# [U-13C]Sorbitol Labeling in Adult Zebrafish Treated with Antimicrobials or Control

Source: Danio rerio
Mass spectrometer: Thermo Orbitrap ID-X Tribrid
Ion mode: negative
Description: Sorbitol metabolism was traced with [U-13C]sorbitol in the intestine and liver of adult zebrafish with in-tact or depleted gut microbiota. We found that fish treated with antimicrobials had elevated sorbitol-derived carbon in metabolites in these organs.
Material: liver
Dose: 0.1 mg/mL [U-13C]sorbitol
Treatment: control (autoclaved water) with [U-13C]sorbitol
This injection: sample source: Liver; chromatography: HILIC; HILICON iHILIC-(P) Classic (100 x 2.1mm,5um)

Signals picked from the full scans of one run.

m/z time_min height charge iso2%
351.221 2.25 1.0e4 1 -
265.150 2.25 4.7e3 - -
177.093 2.25 2.7e3 - -
68.996 2.26 8.1e4 - -
761.582 2.26 5.1e4 1 11
389.291 2.26 2.4e4 - -
396.348 2.26 9.0e3 - -
193.083 2.26 8.6e3 - -
748.988 2.26 7.4e3 - -
441.224 2.26 6.6e3 - -
871.692 2.26 4.1e3 - -
724.487 2.27 3.7e4 2 -
737.494 2.27 2.1e4 2 -
723.479 2.27 2.0e4 - -
750.502 2.27 6.0e3 - -
747.479 2.27 5.2e3 2 -
199.172 2.27 3.0e3 - -
242.176 2.28 4.7e4 1 -
177.092 2.28 5.9e3 - -
857.519 2.29 6.0e4 1 -
297.153 2.29 3.6e4 - -
911.565 2.29 3.4e4 1 -
855.503 2.29 3.2e4 1 -
578.347 2.29 2.9e4 1 -
294.179 2.29 2.5e4 - -
196.025 2.29 2.4e4 - -
833.518 2.29 2.1e4 - -
381.192 2.29 2.0e4 - -
871.535 2.29 1.9e4 1 -
152.072 2.29 1.2e4 - -
832.514 2.29 1.2e4 - -
181.087 2.29 9.9e3 - -
99.020 2.29 9.7e3 - -
897.549 2.29 8.9e3 - -
227.201 2.29 7.8e3 - -
229.108 2.29 7.5e3 - -
279.071 2.29 7.1e3 - -
135.030 2.29 6.3e3 - -
608.394 2.29 5.5e3 - -
355.188 2.29 4.6e3 - -
325.185 2.29 8.3e4 1 -
173.118 2.29 8.3e4 1 -
311.169 2.29 8.2e4 1 -
256.065 2.29 6.2e4 - -
162.982 2.29 6.0e4 - -
532.327 2.29 5.9e4 - -
508.341 2.29 5.6e4 1 -
101.061 2.29 5.2e4 - -
806.498 2.29 5.2e4 1 -
909.550 2.29 5.2e4 1 -
220.065 2.29 4.9e4 - -
173.009 2.29 4.8e4 - -
582.378 2.29 4.6e4 1 -
154.087 2.29 4.2e4 - -
238.108 2.29 4.0e4 - -
545.315 2.29 4.0e4 - -
227.092 2.29 4.0e4 - -
163.076 2.29 3.8e4 - -
545.279 2.29 3.8e4 1 -
117.928 2.29 3.6e4 - -
907.534 2.29 3.4e4 1 -
227.129 2.29 3.1e4 - -
248.973 2.29 3.1e4 - -
213.964 2.29 3.0e4 - -
145.050 2.29 3.0e4 - -
173.424 2.29 3.0e4 - -
285.126 2.29 2.9e4 - -
513.289 2.29 2.6e4 - -
879.503 2.29 2.4e4 1 -
626.347 2.29 2.4e4 - -
180.030 2.29 2.4e4 - -
527.269 2.29 2.4e4 - -
481.236 2.29 2.3e4 - -
100.934 2.29 2.2e4 - -
861.550 2.29 2.1e4 1 -
155.071 2.29 2.1e4 - -
613.303 2.29 2.0e4 - -
201.076 2.29 2.0e4 - -
131.035 2.29 1.9e4 - -
202.079 2.29 1.9e4 - -
284.267 2.29 1.9e4 - -
217.108 2.29 1.8e4 - -
197.082 2.29 1.7e4 - -
492.310 2.29 1.7e4 - -
183.102 2.29 1.6e4 - -
543.301 2.29 1.6e4 - -
265.148 2.29 1.6e4 - -
221.800 2.29 1.5e4 - -
111.020 2.29 1.4e4 - -
94.990 2.29 1.2e4 - -
223.798 2.29 1.2e4 - -
502.293 2.29 1.1e4 - -
362.164 2.29 1.1e4 - -
279.996 2.29 1.1e4 - -
127.076 2.29 1.1e4 - -
332.117 2.29 1.1e4 - -
240.970 2.29 1.1e4 - -
211.097 2.29 1.1e4 - -
110.025 2.29 9.8e3 - -
151.040 2.29 8.7e3 - -
87.045 2.29 8.0e3 - -
228.160 2.29 7.8e3 - -
113.989 2.29 7.5e3 - -
483.115 2.29 6.9e3 - -
358.297 2.29 6.9e3 - -
201.026 2.29 6.6e3 - -
221.154 2.29 6.5e3 - -
71.014 2.29 6.5e3 - -
243.087 2.29 6.3e3 - -
215.129 2.29 5.9e3 - -
245.103 2.29 5.6e3 - -
227.203 2.29 5.2e3 - -
149.945 2.30 8.3e4 - -
185.082 2.30 8.2e4 - -
466.294 2.30 6.9e4 1 -
476.278 2.30 6.2e4 1 -
199.007 2.30 6.0e4 - -
159.102 2.30 5.7e4 - -
181.991 2.30 5.7e4 - -
494.325 2.30 5.5e4 1 -
175.097 2.30 5.4e4 - -
436.283 2.30 4.9e4 - -
252.054 2.30 4.8e4 - -
132.827 2.30 4.6e4 - -
547.295 2.30 4.4e4 1 -
580.362 2.30 4.4e4 1 -
159.066 2.30 4.2e4 - -
504.310 2.30 4.1e4 1 -
524.278 2.30 4.1e4 1 -
517.284 2.30 4.0e4 1 -
265.056 2.30 3.6e4 - -
103.957 2.30 3.5e4 - -
619.289 2.30 3.4e4 1 -
125.899 2.30 3.4e4 - -
132.825 2.30 3.4e4 - -
130.931 2.30 3.3e4 - -
99.009 2.30 3.2e4 - -
290.106 2.30 3.1e4 - -
149.061 2.30 3.0e4 - -
243.044 2.30 3.0e4 - -
237.124 2.30 2.9e4 - -
127.897 2.30 2.9e4 - -
169.087 2.30 2.8e4 - -
132.868 2.30 2.8e4 - -
262.075 2.30 2.6e4 - -
208.065 2.30 2.6e4 - -
339.200 2.30 2.5e4 - -
214.832 2.30 2.3e4 - -
199.061 2.30 2.2e4 - -
208.985 2.30 2.2e4 - -
213.113 2.30 2.1e4 - -
464.315 2.30 2.1e4 - -
256.236 2.30 2.1e4 - -
173.422 2.30 2.0e4 - -
203.092 2.30 2.0e4 - -
111.009 2.30 1.8e4 - -
167.035 2.30 1.8e4 - -
88.004 2.30 1.8e4 - -
179.035 2.30 1.7e4 - -
229.058 2.30 1.7e4 - -
348.102 2.30 1.7e4 - -
181.061 2.30 1.7e4 - -
215.092 2.30 1.6e4 - -
335.098 2.30 1.6e4 - -
201.113 2.30 1.6e4 - -
161.082 2.30 1.6e4 - -
105.955 2.30 1.6e4 - -
80.974 2.30 1.6e4 - -
409.236 2.30 1.6e4 - -
203.129 2.30 1.6e4 - -
173.045 2.30 1.4e4 - -
231.123 2.30 1.4e4 - -
140.072 2.30 1.3e4 - -
568.362 2.30 1.2e4 - -
229.071 2.30 1.2e4 - -
593.371 2.30 1.2e4 - -
146.025 2.30 1.2e4 - -
147.030 2.30 1.2e4 - -
132.923 2.30 1.1e4 - -
309.170 2.30 1.0e4 - -
462.299 2.30 1.0e4 - -
259.119 2.30 1.0e4 - -
165.019 2.30 9.9e3 - -
418.326 2.30 9.6e3 - -
182.029 2.30 9.5e3 - -
499.273 2.30 9.3e3 - -
255.123 2.30 8.9e3 - -
142.051 2.30 8.7e3 - -
127.015 2.30 8.4e3 - -
144.066 2.30 8.4e3 - -
167.071 2.30 7.9e3 - -
241.217 2.30 7.7e3 - -
295.191 2.30 7.4e3 - -
899.566 2.30 7.3e3 - -
203.056 2.30 7.2e3 - -
364.180 2.30 6.9e3 - -
166.051 2.30 6.9e3 - -
99.926 2.30 6.5e3 - -
105.019 2.30 6.4e3 - -
132.951 2.30 6.2e3 - -
